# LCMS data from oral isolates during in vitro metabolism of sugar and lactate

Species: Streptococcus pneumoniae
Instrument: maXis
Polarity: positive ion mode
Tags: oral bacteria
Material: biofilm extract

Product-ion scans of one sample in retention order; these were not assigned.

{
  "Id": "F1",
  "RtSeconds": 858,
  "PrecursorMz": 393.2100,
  "peaks": [[135.006,9],[226.948,8],[257.926,9],[282.281,9],[326.876,9],[386.318,9],[389.477,8],[391.128,13],[391.195,8],[393.211,100]]
}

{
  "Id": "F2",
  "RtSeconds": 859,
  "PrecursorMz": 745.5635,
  "peaks": [[135.003,25],[136.111,27],[150.127,65],[151.125,21],[158.963,21],[443.262,23],[474.943,28],[742.622,19],[742.664,21],[745.564,100]]
}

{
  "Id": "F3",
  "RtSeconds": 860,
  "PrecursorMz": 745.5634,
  "peaks": [[135.009,13],[150.125,39],[172.126,15],[200.949,22],[270.978,21],[336.927,13],[375.963,13],[564.904,12],[743.585,17],[745.561,100]]
}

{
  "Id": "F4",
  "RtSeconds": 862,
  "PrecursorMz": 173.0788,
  "peaks": [[135.101,6],[135.898,2],[148.975,5],[158.975,5],[159.088,9],[173.078,100]]
}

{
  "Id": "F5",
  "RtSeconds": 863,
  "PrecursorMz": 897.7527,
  "peaks": [[150.124,32],[216.920,18],[226.952,36],[276.979,16],[317.210,16],[319.224,21],[876.253,16],[894.705,23],[895.734,43],[897.743,100]]
}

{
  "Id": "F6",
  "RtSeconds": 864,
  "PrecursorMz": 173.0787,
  "peaks": [[130.965,5],[131.072,7],[133.075,6],[134.098,10],[135.101,5],[150.978,7],[158.973,5],[159.085,6],[160.969,5],[173.078,100]]
}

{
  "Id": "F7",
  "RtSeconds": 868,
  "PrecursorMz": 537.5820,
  "peaks": [[129.987,8],[282.317,7],[283.311,7],[284.294,22],[285.293,13],[336.926,14],[404.926,11],[520.576,11],[534.493,16],[537.579,100]]
}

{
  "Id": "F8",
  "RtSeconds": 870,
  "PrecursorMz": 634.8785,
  "peaks": [[116.049,19],[150.127,54],[151.126,26],[158.965,37],[226.951,73],[311.293,25],[362.923,46],[388.875,18],[430.912,100],[632.619,23]]
}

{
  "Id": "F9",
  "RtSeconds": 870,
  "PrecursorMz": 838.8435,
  "peaks": [[150.127,56],[151.132,20],[158.963,22],[226.949,100],[362.925,22],[430.919,20],[556.857,20],[566.890,35],[702.862,28],[835.665,19]]
}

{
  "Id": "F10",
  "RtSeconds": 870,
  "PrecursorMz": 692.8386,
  "peaks": [[150.127,100],[158.963,34],[200.953,33],[216.921,31],[226.952,66],[352.907,33],[420.883,70],[624.825,29],[646.516,29],[689.666,35]]
}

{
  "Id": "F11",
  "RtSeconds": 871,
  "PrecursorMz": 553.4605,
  "peaks": [[216.925,7],[254.205,6],[446.821,8],[532.584,7],[550.625,92],[551.341,8],[551.438,9],[551.533,14],[551.634,62],[553.458,100]]
}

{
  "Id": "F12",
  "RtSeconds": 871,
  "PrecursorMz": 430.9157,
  "peaks": [[90.973,12],[104.064,11],[135.101,10],[150.132,9],[158.962,58],[226.950,100],[227.952,13],[228.954,18],[294.941,17],[429.316,14]]
}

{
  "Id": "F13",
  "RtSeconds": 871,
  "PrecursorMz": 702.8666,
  "peaks": [[136.110,20],[150.129,60],[158.962,32],[226.949,100],[362.923,31],[430.911,88],[563.537,48],[566.880,16],[699.530,17],[700.727,16]]
}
